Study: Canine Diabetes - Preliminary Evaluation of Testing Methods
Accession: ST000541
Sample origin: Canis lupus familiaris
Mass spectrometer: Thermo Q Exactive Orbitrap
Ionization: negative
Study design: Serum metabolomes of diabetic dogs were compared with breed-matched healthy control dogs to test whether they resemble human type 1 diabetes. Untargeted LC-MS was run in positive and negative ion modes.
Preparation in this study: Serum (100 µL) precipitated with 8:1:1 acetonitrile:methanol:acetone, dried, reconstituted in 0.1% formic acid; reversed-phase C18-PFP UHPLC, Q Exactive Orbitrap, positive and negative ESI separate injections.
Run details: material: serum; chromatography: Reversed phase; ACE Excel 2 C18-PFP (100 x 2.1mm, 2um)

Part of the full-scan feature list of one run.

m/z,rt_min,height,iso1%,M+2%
132.0321,17.02,5.4e5,-,-
160.0629,17.02,5.1e5,7,9
168.0316,17.02,5.0e5,-,-
169.0397,17.02,5.0e5,-,-
159.0556,17.02,4.5e5,-,-
129.0207,17.02,3.7e5,-,-
183.0552,17.02,3.4e5,-,-
174.0784,17.02,3.2e5,-,-
146.0235,17.02,3.1e5,-,-
97.0404,17.02,3.0e5,-,-
155.0239,17.02,2.7e5,-,-
157.0401,17.02,2.6e5,-,-
148.0394,17.02,2.5e5,-,-
93.0199,17.02,2.3e5,-,-
88.0062,17.02,2.0e5,-,-
171.0429,17.02,1.8e5,-,-
150.0551,17.02,1.7e5,-,-
84.0217,17.02,1.7e5,-,-
187.0502,17.02,1.4e5,-,-
223.0737,17.02,1.4e5,-,-
177.0417,17.02,1.3e5,-,-
151.0261,17.02,1.2e5,-,-
142.0237,17.02,1.2e5,-,-
169.0279,17.02,1.1e5,-,-
187.0625,17.02,1.0e5,-,-
210.0661,17.02,9.8e4,-,-
181.0270,17.02,9.2e4,-,-
91.0063,17.02,9.0e4,-,-
148.0153,17.02,8.8e4,-,-
227.0684,17.02,8.8e4,-,-
189.0418,17.02,8.6e4,-,-
210.0535,17.02,7.9e4,-,-
236.0690,17.02,7.5e4,-,-
136.0515,17.03,6.1e5,8,-
109.0280,17.03,5.2e5,-,-
146.0360,17.03,4.5e5,-,-
104.0126,17.03,4.1e5,-,-
96.0325,17.03,3.7e5,-,-
183.0425,17.03,3.4e5,-,-
171.0560,17.03,3.4e5,-,-
156.0446,17.03,3.2e5,-,-
171.0674,17.03,3.2e5,-,-
196.0628,17.03,3.1e5,-,-
80.0249,17.03,2.9e5,-,-
93.0328,17.03,2.6e5,-,-
209.0580,17.03,2.2e5,-,-
134.0552,17.03,2.2e5,17,-
137.0356,17.03,1.3e5,-,-
98.0118,17.03,1.2e5,-,-
96.0088,17.03,1.1e5,-,-
182.0472,17.03,6.3e5,-,-
158.0601,17.03,5.1e5,-,-
186.0784,17.03,3.7e5,6,-
211.0736,17.03,2.7e5,-,-
198.0783,17.03,1.7e5,10,-
162.0553,17.03,1.5e5,-,-
184.0511,17.03,1.4e5,-,-
181.0399,17.03,8.9e4,-,-
97.0040,17.03,5.2e5,-,-
198.0663,17.03,1.1e5,-,-
225.0893,17.03,9.3e4,-,-
224.0691,17.03,8.9e4,-,-
136.0391,17.03,8.9e4,-,-
207.0425,17.03,8.1e4,-,-
116.0133,17.04,2.1e5,-,-
121.0157,17.04,1.9e5,-,-
146.0599,17.04,1.8e5,-,-
210.0782,17.04,7.3e4,-,-
79.0170,17.04,3.4e5,-,-
119.0445,17.04,3.1e5,-,-
77.0139,17.04,1.1e5,-,-
195.0553,17.04,9.2e4,-,-
123.0200,17.05,3.6e5,-,-
125.0356,17.05,2.2e5,-,-
121.0238,17.05,2.2e5,-,-
171.0313,17.07,1.7e5,-,-
170.0363,17.07,1.5e5,-,-
168.0559,17.07,1.2e5,-,-
182.0600,17.07,9.9e4,-,-
154.0285,17.07,6.2e5,-,-
102.0095,17.07,6.1e5,-,-
142.0285,17.07,5.7e5,-,-
144.0203,17.07,5.6e5,-,-
167.0362,17.07,5.4e5,-,-
106.0171,17.07,5.2e5,6,-
169.0519,17.07,5.1e5,-,-
168.0442,17.07,4.6e5,-,-
154.0411,17.07,4.4e5,-,-
165.0206,17.07,4.1e5,-,-
121.0044,17.07,4.0e5,5,-
144.0564,17.07,4.0e5,-,-
111.0199,17.07,3.9e5,-,-
102.0221,17.07,3.8e5,-,-
131.0127,17.07,3.7e5,-,-
181.0519,17.07,3.1e5,-,-
158.0364,17.07,3.0e5,-,-
145.0283,17.07,2.9e5,7,-
166.0159,17.07,2.9e5,-,-
117.0096,17.07,2.8e5,-,-
117.0457,17.07,2.8e5,-,-
180.0317,17.07,2.4e5,-,-
140.0132,17.07,2.3e5,-,-
179.0363,17.07,2.3e5,-,-
153.0333,17.07,2.1e5,-,-
194.0471,17.07,2.1e5,-,-
166.0408,17.07,2.0e5,-,-
104.0377,17.07,1.9e5,-,-
152.0254,17.07,1.9e5,-,-
156.0566,17.07,1.8e5,-,-
89.9983,17.07,1.8e5,-,-
104.0014,17.07,1.8e5,6,-
120.0322,17.07,1.6e5,-,-
157.0281,17.07,1.5e5,-,-
156.0211,17.07,1.3e5,-,-
152.9392,17.07,1.3e5,-,-
206.0472,17.07,1.3e5,-,-
152.0128,17.07,1.2e5,-,-
192.0317,17.07,1.2e5,-,-
193.0396,17.07,1.2e5,-,-
183.0672,17.07,1.1e5,-,-
157.0156,17.07,1.1e5,-,-
193.0518,17.07,1.0e5,-,-
183.0313,17.07,1.0e5,-,-
185.0469,17.07,1.0e5,-,-
108.9493,17.07,1.0e5,-,-
178.0286,17.07,1.0e5,-,-
191.0363,17.07,1.0e5,-,-
180.0445,17.07,9.9e4,-,-
208.0628,17.07,9.8e4,-,-
168.0207,17.07,9.8e4,-,-
167.0243,17.07,8.6e4,-,-
171.9339,17.07,8.1e4,-,-
179.0242,17.07,8.0e4,-,-
166.0289,17.07,7.8e4,-,-
169.0157,17.07,7.8e4,-,-
190.0159,17.07,7.6e4,-,-
109.9419,17.07,7.4e4,-,-
149.0356,17.07,7.2e4,-,-
110.0121,17.07,7.2e4,-,-
109.0042,17.07,3.2e5,-,-
143.0486,17.07,2.9e5,-,-
84.0086,17.07,1.9e5,-,-
143.0249,17.07,1.5e5,-,-
147.0200,17.07,1.5e5,-,-
164.0255,17.07,1.5e5,-,-
151.0177,17.07,8.5e4,-,-
82.0293,17.09,8.5e4,-,-
138.0098,17.09,2.9e5,-,-
126.0098,17.09,2.1e5,-,-
153.0207,17.09,1.5e5,-,-
139.0302,17.09,1.4e5,-,-
137.0145,17.09,1.1e5,12,-
80.9163,17.09,9.3e4,-,-
85.0038,17.10,3.5e5,-,-
80.9744,17.10,2.6e5,-,-
82.9715,17.10,1.3e5,-,-
112.0152,17.10,7.9e4,-,-
87.0196,17.10,1.3e5,-,-
78.0218,17.10,3.3e5,-,-
90.0171,17.10,2.2e5,-,-
126.0224,17.15,2.0e5,11,-
112.0067,17.16,2.0e5,-,-
105.0093,17.16,1.3e5,-,-
94.0043,17.16,1.3e5,-,-
74.0030,17.16,1.1e5,8,-
88.0188,17.16,1.1e5,-,-
101.0143,17.16,1.0e5,-,-
83.9960,17.28,1.0e5,-,-
88.0063,17.44,7.3e4,-,-
